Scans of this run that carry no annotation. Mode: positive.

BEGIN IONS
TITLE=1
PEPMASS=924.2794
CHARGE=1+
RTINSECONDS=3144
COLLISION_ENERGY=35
267.074 13
280.998 13
325.004 25
327.282 3
341.058 35
355.128 50
370.905 26
428.985 100
444.339 5
445.017 14
502.776 3
518.835 7
553.463 3
633.555 3
636.932 3
788.055 3
789.486 3
865.397 3
878.583 3
887.456 11
888.464 52
905.544 17
END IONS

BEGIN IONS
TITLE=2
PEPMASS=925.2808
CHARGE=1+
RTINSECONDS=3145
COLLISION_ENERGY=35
267.104 10
281.149 26
325.060 10
326.036 11
327.062 14
340.934 49
342.027 13
355.121 75
356.062 16
370.815 23
429.002 100
429.997 49
445.038 37
446.072 7
548.204 15
553.694 15
571.000 7
664.443 8
888.600 53
889.638 34
906.349 22
907.385 14
END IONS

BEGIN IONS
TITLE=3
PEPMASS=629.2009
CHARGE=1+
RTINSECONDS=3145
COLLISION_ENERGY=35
275.267 8
367.413 9
385.437 8
415.276 34
417.257 18
455.806 12
514.476 15
551.356 8
557.706 10
567.992 14
571.359 8
572.424 26
582.481 15
583.369 11
591.240 19
592.237 18
593.419 23
596.532 23
597.561 27
610.478 100
611.386 58
612.257 11
END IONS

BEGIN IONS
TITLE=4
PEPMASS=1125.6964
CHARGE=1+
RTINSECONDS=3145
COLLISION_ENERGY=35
995.662 6
996.757 3
1038.672 3
1039.671 2
1066.630 100
1067.621 47
1096.674 4
1106.678 21
1107.656 13
END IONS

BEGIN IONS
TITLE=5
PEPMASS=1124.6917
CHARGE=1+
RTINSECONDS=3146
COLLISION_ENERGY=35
994.607 5
995.562 7
1037.698 3
1038.669 3
1065.614 62
1066.612 100
1067.553 7
1095.597 2
1096.751 3
1105.625 15
1106.640 25
1107.612 3
END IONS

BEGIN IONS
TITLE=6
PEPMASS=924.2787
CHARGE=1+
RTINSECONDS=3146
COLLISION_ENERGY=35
267.091 6
281.207 22
325.054 19
341.057 30
355.076 49
370.985 22
429.057 100
444.943 15
502.991 14
518.933 8
553.112 5
576.754 4
627.355 2
651.172 2
672.403 2
848.834 3
865.453 3
866.562 3
887.854 16
888.538 40
905.397 5
906.855 7
END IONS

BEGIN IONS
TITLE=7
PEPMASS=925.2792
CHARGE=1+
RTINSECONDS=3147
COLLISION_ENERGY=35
267.111 12
281.136 18
325.142 23
326.152 5
341.081 35
342.136 8
355.020 59
356.139 16
371.099 32
428.999 100
430.105 20
445.051 18
445.862 6
502.969 12
548.578 5
650.651 7
879.502 12
888.139 49
888.871 17
889.551 23
906.439 19
907.548 6
END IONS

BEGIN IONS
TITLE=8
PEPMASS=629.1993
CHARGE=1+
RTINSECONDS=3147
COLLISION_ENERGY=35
335.303 16
414.921 35
416.334 14
439.262 15
529.513 20
551.318 16
564.904 27
571.349 13
572.571 44
579.601 23
582.234 32
583.543 21
591.385 44
592.444 20
593.349 23
596.509 29
597.373 55
600.278 16
601.504 14
609.803 23
610.505 77
611.307 100
END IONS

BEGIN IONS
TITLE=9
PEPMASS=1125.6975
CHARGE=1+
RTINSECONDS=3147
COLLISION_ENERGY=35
864.585 2
995.635 8
996.646 3
1038.711 4
1039.696 2
1066.080 20
1066.686 100
1067.641 52
1096.636 4
1097.704 2
1106.624 28
1107.644 14
END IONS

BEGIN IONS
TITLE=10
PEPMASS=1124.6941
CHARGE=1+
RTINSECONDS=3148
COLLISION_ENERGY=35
994.702 5
995.645 5
1037.672 3
1038.704 4
1065.622 54
1066.657 100
1067.827 5
1095.676 2
1096.746 3
1105.701 12
1106.689 27
END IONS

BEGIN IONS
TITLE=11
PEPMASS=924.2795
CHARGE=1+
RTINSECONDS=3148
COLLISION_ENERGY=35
267.119 8
281.099 14
325.007 16
341.121 45
355.097 72
370.836 32
428.997 100
444.872 27
502.597 10
503.373 7
518.762 10
553.757 5
630.762 5
649.328 3
650.661 5
665.960 4
864.198 4
866.077 3
874.561 4
887.548 9
888.462 41
905.711 10
END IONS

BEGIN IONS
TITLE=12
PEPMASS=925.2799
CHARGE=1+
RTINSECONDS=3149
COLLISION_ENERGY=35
267.086 8
281.080 16
325.087 16
341.025 37
342.085 6
355.102 64
356.091 8
370.927 17
428.982 100
430.117 24
444.882 28
502.743 11
518.671 6
548.428 14
553.315 9
554.238 6
629.342 6
888.238 37
888.924 15
889.559 26
893.617 7
906.473 13
END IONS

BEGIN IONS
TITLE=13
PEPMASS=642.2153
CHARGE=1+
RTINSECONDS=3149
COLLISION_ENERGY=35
190.967 4
207.081 13
223.110 19
267.088 30
281.106 10
284.886 4
296.963 7
341.089 10
355.098 71
370.930 100
397.169 6
429.108 36
430.257 4
444.956 39
448.344 5
592.860 5
595.267 6
609.405 5
613.330 10
614.279 5
623.320 18
624.279 10
END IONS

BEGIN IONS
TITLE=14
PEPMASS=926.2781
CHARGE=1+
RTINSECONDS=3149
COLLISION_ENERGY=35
267.002 12
281.076 16
325.169 12
341.056 41
342.176 11
343.174 12
355.073 56
356.000 28
357.124 22
371.214 16
372.018 16
428.974 77
429.998 65
431.081 31
444.938 14
548.269 11
553.743 15
867.693 18
889.451 34
890.439 100
907.717 43
908.710 20
END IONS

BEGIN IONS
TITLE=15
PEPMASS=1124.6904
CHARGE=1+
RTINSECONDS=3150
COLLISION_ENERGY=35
864.527 2
994.645 3
995.646 8
1038.659 4
1065.855 54
1066.681 100
1067.634 7
1096.662 4
1105.659 7
1106.671 27
1107.712 2
END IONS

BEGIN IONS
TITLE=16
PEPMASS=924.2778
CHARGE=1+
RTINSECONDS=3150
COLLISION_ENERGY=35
267.087 10
271.342 4
281.146 21
297.071 4
325.120 25
327.125 8
341.115 28
355.162 53
371.091 29
415.174 4
429.076 100
444.998 28
502.813 10
518.813 11
571.454 5
666.513 4
824.115 4
829.716 6
887.458 9
888.472 58
905.631 16
906.864 4
END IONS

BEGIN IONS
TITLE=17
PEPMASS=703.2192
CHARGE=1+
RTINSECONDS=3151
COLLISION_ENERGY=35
223.120 25
267.167 22
267.967 16
280.988 36
296.917 15
341.076 42
342.184 33
355.029 37
356.121 36
370.916 41
371.993 36
429.094 93
430.130 100
444.915 58
445.995 63
503.216 14
598.248 28
665.416 21
666.597 91
667.615 100
684.412 35
685.383 74
END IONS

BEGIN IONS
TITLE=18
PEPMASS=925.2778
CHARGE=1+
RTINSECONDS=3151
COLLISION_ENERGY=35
267.023 7
281.104 23
325.115 20
341.105 23
341.979 3
355.079 55
356.043 11
370.838 26
371.978 6
429.009 100
430.003 15
444.851 14
518.742 3
650.447 7
665.339 4
865.898 4
888.013 20
888.743 31
889.695 10
906.185 4
907.032 4
907.673 4
END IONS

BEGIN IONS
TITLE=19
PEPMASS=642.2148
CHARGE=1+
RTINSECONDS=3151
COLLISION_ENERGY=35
191.102 4
207.053 13
223.032 26
267.039 30
281.087 9
284.921 4
296.885 8
341.120 8
355.048 76
370.946 100
397.229 4
429.126 34
444.919 41
448.264 4
592.612 9
595.465 3
596.328 3
609.262 5
613.341 6
614.421 3
623.296 19
624.256 8
END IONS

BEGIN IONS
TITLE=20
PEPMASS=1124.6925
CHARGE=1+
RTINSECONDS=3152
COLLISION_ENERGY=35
994.551 5
995.555 7
1037.669 2
1038.729 4
1065.611 57
1066.625 100
1067.676 6
1095.732 2
1096.695 4
1105.615 14
1106.641 26
END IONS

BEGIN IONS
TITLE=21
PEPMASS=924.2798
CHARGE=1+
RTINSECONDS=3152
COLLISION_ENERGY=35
265.210 3
267.150 6
280.963 20
325.113 20
327.087 6
341.098 42
355.124 45
359.056 3
370.979 31
415.007 9
429.082 100
444.882 19
502.945 8
518.691 7
627.538 3
631.454 4
636.944 4
650.469 3
887.621 8
888.468 37
905.631 8
906.531 6
END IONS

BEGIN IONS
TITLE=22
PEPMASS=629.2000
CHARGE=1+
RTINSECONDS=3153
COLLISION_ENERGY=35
303.737 10
371.241 12
372.296 14
389.396 11
415.263 47
416.219 15
479.512 13
495.100 17
516.270 28
547.303 17
569.378 16
571.401 25
572.407 46
586.332 11
591.293 22
592.346 32
593.458 46
594.429 10
610.406 100
611.474 100
612.911 13
619.637 15
END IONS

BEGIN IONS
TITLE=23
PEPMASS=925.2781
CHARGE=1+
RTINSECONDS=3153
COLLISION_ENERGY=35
267.080 9
281.073 18
324.916 17
341.067 39
342.128 13
355.087 56
355.989 17
371.060 29
372.077 7
428.960 100
430.059 55
444.979 14
446.012 8
503.017 9
518.678 20
547.154 8
548.220 7
887.025 13
888.476 71
889.625 38
906.482 9
907.560 8
END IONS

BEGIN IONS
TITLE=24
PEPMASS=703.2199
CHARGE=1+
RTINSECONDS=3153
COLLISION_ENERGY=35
223.174 12
267.158 21
282.170 18
314.746 14
340.972 23
342.119 16
355.098 31
356.099 26
370.908 58
371.976 45
428.940 62
430.052 100
444.969 38
446.060 70
503.177 12
644.677 14
657.473 11
665.310 24
666.434 46
667.353 51
684.566 22
685.360 53
END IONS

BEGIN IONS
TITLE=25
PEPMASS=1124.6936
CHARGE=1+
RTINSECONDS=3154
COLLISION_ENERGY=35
864.505 2
994.568 6
995.603 7
1037.656 3
1038.674 4
1065.694 70
1066.669 100
1067.624 5
1095.633 2
1096.681 4
1105.630 15
1106.642 25
END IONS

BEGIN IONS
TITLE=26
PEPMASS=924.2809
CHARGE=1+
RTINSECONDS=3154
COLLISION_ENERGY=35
267.175 19
280.972 19
325.079 20
327.177 5
341.016 34
355.164 86
370.881 34
429.034 100
444.911 32
502.950 11
518.814 8
553.628 6
583.543 4
631.490 5
650.432 4
663.445 5
695.481 5
887.662 9
888.400 51
889.050 4
905.539 12
906.664 7
END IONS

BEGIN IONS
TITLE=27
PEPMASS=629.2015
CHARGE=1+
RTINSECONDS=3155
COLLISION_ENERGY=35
396.337 15
407.929 21
415.276 38
490.926 23
494.479 15
495.538 16
555.613 19
571.564 17
572.437 20
573.374 33
582.600 15
583.448 31
585.164 15
591.538 14
592.519 21
593.364 29
596.546 14
597.552 20
598.413 14
606.615 20
610.407 100
611.366 70
END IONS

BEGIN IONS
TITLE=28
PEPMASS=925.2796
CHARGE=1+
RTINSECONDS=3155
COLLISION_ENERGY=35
267.076 9
280.990 12
325.077 11
341.084 19
342.043 10
355.108 36
356.059 15
370.985 19
415.150 7
428.936 100
430.000 27
444.782 15
446.109 9
518.821 7
548.133 9
553.297 8
767.513 9
888.215 29
888.894 20
889.650 27
906.169 10
906.997 10
END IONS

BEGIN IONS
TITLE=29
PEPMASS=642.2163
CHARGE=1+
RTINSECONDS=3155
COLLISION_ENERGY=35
207.042 14
223.035 23
267.095 27
281.102 10
296.939 8
341.157 10
355.058 73
370.965 100
397.277 5
429.135 45
430.259 6
444.333 4
444.955 36
448.374 6
592.638 9
595.277 9
608.408 4
609.332 4
613.247 11
614.488 3
623.300 23
624.277 12
END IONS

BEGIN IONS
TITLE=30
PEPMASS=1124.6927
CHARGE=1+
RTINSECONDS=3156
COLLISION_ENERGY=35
863.531 2
864.568 3
949.620 2
994.673 5
995.649 8
1037.664 2
1038.592 4
1065.790 71
1066.673 100
1067.593 9
1095.865 2
1096.704 4
1105.668 13
1106.666 30
1107.754 2
END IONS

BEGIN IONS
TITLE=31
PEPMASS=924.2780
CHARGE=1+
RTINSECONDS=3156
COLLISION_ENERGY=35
267.192 10
281.172 11
325.152 17
341.083 43
355.144 65
371.002 30
428.951 100
444.902 31
502.725 14
518.857 6
548.601 5
579.178 4
636.867 7
650.407 6
865.816 5
874.482 4
877.623 5
878.715 4
887.911 20
888.587 20
905.510 10
907.167 6
END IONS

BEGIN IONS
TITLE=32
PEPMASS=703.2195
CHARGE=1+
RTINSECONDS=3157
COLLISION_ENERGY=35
207.107 10
223.131 10
267.037 15
282.055 21
341.104 27
341.950 14
355.145 38
356.056 24
370.991 20
372.053 48
429.003 51
430.082 95
444.933 55
445.971 83
639.238 12
651.439 10
665.654 24
666.417 37
667.335 49
667.998 28
684.754 49
685.370 100
END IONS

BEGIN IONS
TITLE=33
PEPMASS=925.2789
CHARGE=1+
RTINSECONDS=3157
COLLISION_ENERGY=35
267.100 11
281.146 18
325.130 11
326.035 11
341.102 29
342.079 6
355.084 50
356.135 15
358.440 5
370.979 23
428.990 100
430.114 29
444.861 14
446.043 11
518.665 6
548.504 10
650.603 6
867.598 7
887.969 17
888.661 34
889.559 16
907.350 12
END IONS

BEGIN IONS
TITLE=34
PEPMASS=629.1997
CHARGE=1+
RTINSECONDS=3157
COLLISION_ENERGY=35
264.204 17
292.230 12
361.254 19
377.329 20
399.911 21
415.230 33
426.667 15
437.201 29
516.299 18
557.418 13
570.443 13
571.607 15
572.589 25
583.306 12
585.197 20
591.412 43
592.451 29
593.629 53
596.483 16
610.310 100
611.110 79
612.679 20
END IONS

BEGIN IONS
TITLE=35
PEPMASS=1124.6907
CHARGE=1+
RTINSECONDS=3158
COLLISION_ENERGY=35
863.508 2
994.603 4
995.570 6
1037.627 2
1038.702 4
1065.593 65
1066.643 100
1067.640 6
1095.745 3
1096.681 4
1105.645 15
1106.672 26
END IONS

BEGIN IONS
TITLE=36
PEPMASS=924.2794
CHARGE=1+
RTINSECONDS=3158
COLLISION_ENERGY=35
267.205 5
281.128 16
325.068 20
341.107 45
355.137 57
371.005 19
428.925 100
445.224 12
503.034 5
518.881 9
548.234 5
620.947 3
627.274 3
631.553 3
651.302 4
793.913 2
849.004 3
866.682 3
887.852 27
888.509 31
906.409 6
909.604 4
END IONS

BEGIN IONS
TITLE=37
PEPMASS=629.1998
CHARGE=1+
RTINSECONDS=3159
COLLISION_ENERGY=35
352.824 11
365.230 10
415.213 37
416.173 16
444.497 11
473.522 13
474.514 12
516.453 11
570.400 14
572.403 26
582.289 12
583.785 10
584.486 13
591.429 30
592.372 20
593.480 18
595.785 11
596.889 11
610.497 71
611.405 100
612.585 12
621.186 11
END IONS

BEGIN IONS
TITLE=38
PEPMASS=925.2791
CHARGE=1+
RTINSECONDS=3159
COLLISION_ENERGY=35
267.207 7
281.105 25
325.064 13
326.037 9
340.908 24
355.195 60
356.157 17
370.832 20
428.977 100
429.930 34
445.019 15
502.951 10
518.836 6
548.069 19
553.663 11
879.199 9
888.172 13
888.849 42
889.689 14
906.097 8
907.064 13
908.017 9
END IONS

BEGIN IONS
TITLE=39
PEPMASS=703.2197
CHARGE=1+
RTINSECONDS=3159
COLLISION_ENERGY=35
206.962 15
223.109 14
268.106 11
280.986 23
282.122 13
341.137 26
342.032 13
355.216 28
356.180 19
371.027 57
371.895 26
429.013 57
430.094 72
444.901 59
446.037 80
519.429 11
657.336 12
665.317 15
666.437 54
667.590 84
684.735 44
685.392 100
END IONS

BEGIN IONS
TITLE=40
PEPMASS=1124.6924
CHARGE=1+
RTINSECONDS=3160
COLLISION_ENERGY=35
994.470 2
995.583 8
1038.679 4
1065.798 31
1066.661 100
1067.708 8
1096.674 4
1105.795 6
1106.703 23
1107.572 2
END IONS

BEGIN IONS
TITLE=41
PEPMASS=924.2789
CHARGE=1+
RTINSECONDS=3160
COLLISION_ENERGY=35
266.986 8
281.166 17
296.952 4
325.061 23
341.101 30
355.144 57
371.005 23
429.038 100
444.909 18
475.154 3
502.883 16
518.814 7
553.707 4
593.053 4
627.432 3
695.442 4
877.391 3
886.606 3
888.332 44
888.967 8
905.576 7
906.290 4
END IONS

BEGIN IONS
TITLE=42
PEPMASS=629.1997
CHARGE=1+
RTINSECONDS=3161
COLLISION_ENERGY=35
300.270 27
333.145 11
381.176 11
414.791 12
415.406 13
416.364 15
515.305 21
530.431 11
538.412 11
553.423 19
568.457 11
571.761 23
572.622 15
579.711 16
582.185 15
591.318 13
592.444 51
593.390 28
596.507 19
610.456 37
611.338 100
612.505 10
END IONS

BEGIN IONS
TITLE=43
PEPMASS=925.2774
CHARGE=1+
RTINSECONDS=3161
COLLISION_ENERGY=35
267.079 13
281.115 12
325.035 21
341.070 25
341.998 9
355.015 61
355.995 15
370.938 24
429.039 100
430.020 28
444.757 11
502.987 7
518.786 9
548.024 22
553.687 13
571.661 7
650.336 7
651.015 8
872.701 8
888.388 54
889.374 53
907.068 19
END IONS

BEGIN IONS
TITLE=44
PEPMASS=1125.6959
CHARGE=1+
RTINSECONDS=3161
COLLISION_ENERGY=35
864.488 2
995.633 7
996.631 3
1038.727 3
1065.980 13
1066.671 100
1067.638 44
1096.642 4
1106.659 27
1107.681 11
END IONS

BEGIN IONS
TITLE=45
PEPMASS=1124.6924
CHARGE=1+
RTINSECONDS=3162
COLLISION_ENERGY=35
864.553 2
899.623 2
994.696 3
995.644 8
1038.656 4
1065.824 49
1066.700 100
1067.692 9
1096.694 4
1105.674 9
1106.693 25
1107.773 3
END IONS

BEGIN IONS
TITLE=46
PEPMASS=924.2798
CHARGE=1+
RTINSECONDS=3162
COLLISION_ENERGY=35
267.118 7
281.158 19
325.079 20
341.122 36
355.084 59
368.900 3
370.991 17
411.748 3
428.989 100
444.901 19
488.867 4
502.896 10
518.615 5
576.530 4
650.832 3
780.468 3
836.418 2
866.772 3
887.918 30
888.603 21
905.459 10
906.619 3
END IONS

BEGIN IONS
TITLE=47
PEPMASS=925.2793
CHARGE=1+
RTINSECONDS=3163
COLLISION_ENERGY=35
266.970 13
281.205 22
325.085 12
340.980 32
355.156 50
356.044 20
371.051 25
371.955 8
428.986 100
430.097 24
444.792 20
502.929 17
518.843 8
548.221 11
627.394 7
650.586 8
866.865 6
887.548 17
888.568 53
889.562 18
907.145 13
907.995 6
END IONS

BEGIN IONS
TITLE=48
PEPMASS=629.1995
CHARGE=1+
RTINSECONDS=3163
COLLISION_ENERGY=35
267.123 13
300.177 14
415.179 33
416.419 18
455.377 16
516.024 12
524.869 12
536.684 16
553.371 16
555.740 14
568.409 13
572.399 9
582.951 13
591.487 26
592.464 17
593.490 31
596.799 20
599.408 10
600.966 12
610.725 100
611.555 27
612.577 10
END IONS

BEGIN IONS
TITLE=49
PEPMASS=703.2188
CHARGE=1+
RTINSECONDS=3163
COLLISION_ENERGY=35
223.017 14
267.123 11
268.015 11
281.224 10
282.182 8
297.070 9
340.929 20
342.095 12
355.149 26
356.177 8
371.020 30
372.057 31
429.056 59
430.089 35
444.969 41
446.096 37
581.514 7
639.646 7
666.493 40
667.517 33
684.302 13
685.339 100
END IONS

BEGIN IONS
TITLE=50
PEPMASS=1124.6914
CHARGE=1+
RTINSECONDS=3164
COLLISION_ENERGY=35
994.624 4
995.685 8
1038.682 4
1065.654 44
1066.636 100
1067.632 5
1096.650 4
1105.635 8
1106.609 24
END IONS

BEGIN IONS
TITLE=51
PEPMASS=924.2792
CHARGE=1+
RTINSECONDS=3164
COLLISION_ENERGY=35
267.243 3
281.100 14
284.837 4
325.087 19
341.043 30
355.110 59
371.055 18
429.006 100
445.099 20
502.975 8
576.591 3
666.425 3
717.041 3
870.486 3
876.332 3
877.813 3
887.428 8
888.226 21
888.828 26
891.766 3
905.917 5
906.893 7
END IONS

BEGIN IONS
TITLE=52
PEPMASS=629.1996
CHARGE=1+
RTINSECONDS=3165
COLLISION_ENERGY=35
332.364 11
372.237 14
383.378 12
413.238 14
415.130 26
436.137 13
492.362 11
516.419 12
550.517 11
553.115 32
569.463 18
571.370 24
572.361 18
582.746 19
591.426 28
592.522 20
593.386 20
597.423 16
601.693 13
610.530 100
611.369 80
620.278 12
END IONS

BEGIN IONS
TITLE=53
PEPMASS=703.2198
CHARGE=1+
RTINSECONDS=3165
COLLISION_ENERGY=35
223.043 12
266.997 11
268.029 8
281.034 21
340.982 15
342.052 19
355.130 30
356.135 16
371.002 40
372.035 20
428.955 42
430.020 59
444.923 47
445.906 43
598.461 8
639.389 10
665.354 19
666.455 32
667.547 59
684.733 38
685.344 100
686.291 9
END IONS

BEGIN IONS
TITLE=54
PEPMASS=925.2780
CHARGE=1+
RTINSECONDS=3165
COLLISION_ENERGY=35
267.054 8
281.173 21
324.932 12
326.979 4
341.057 32
342.168 5
355.136 62
356.129 10
370.951 25
371.879 4
428.961 100
430.076 14
445.007 15
446.063 4
503.057 10
518.821 6
548.192 14
553.532 7
666.773 4
888.029 11
888.686 53
889.595 11
END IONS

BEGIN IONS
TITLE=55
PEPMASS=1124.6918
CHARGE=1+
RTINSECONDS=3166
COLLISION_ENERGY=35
899.544 2
994.592 4
995.610 8
1038.626 5
1065.808 49
1066.708 100
1067.576 6
1096.632 4
1105.676 7
1106.668 30
END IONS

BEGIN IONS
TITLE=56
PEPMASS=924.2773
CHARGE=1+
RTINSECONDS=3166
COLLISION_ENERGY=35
267.056 8
281.128 24
325.033 18
341.054 44
355.140 51
371.109 21
429.116 100
444.842 18
475.108 3
502.911 11
518.630 8
548.033 4
553.409 3
626.967 4
826.733 3
865.609 4
877.502 3
878.204 3
888.084 35
888.797 25
906.013 6
907.228 8
END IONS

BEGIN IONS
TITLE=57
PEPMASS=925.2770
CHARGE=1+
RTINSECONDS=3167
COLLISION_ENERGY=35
267.117 12
281.068 32
325.120 13
340.985 37
342.053 14
355.072 88
356.004 15
371.020 43
372.006 9
429.049 100
429.977 45
444.923 32
502.975 12
518.983 13
619.342 7
650.407 11
794.057 7
867.749 6
872.493 7
888.488 78
889.567 18
907.081 10
END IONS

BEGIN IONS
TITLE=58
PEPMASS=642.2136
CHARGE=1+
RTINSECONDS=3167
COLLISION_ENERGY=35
191.152 3
207.053 14
223.096 20
267.110 25
281.035 8
284.940 3
297.061 7
341.083 7
355.084 78
370.905 100
397.282 7
429.158 36
430.297 5
444.918 38
448.295 5
592.700 7
595.238 5
609.405 4
613.421 4
614.353 4
623.284 13
624.292 13
END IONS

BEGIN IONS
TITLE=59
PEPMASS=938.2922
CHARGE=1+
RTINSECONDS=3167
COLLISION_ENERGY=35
265.111 3
267.104 13
281.166 22
296.987 3
324.992 33
326.976 7
341.049 53
355.104 74
371.046 38
428.979 100
444.887 32
502.898 7
518.560 7
553.565 2
563.367 4
666.240 2
838.853 2
888.109 8
END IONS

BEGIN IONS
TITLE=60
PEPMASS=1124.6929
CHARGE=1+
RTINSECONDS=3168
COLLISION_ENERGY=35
864.572 2
994.627 5
995.718 8
1037.675 2
1038.688 4
1065.638 64
1066.636 100
1067.591 7
1095.667 3
1096.688 2
1105.678 14
1106.684 25
END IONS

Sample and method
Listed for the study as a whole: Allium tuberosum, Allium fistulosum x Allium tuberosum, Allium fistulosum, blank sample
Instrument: LTQ-FT (Thermo Fisher Scientific)
Sample: cultivar: Nissatonegi; organism: Allium fistulosum; tissue: leaf
Project: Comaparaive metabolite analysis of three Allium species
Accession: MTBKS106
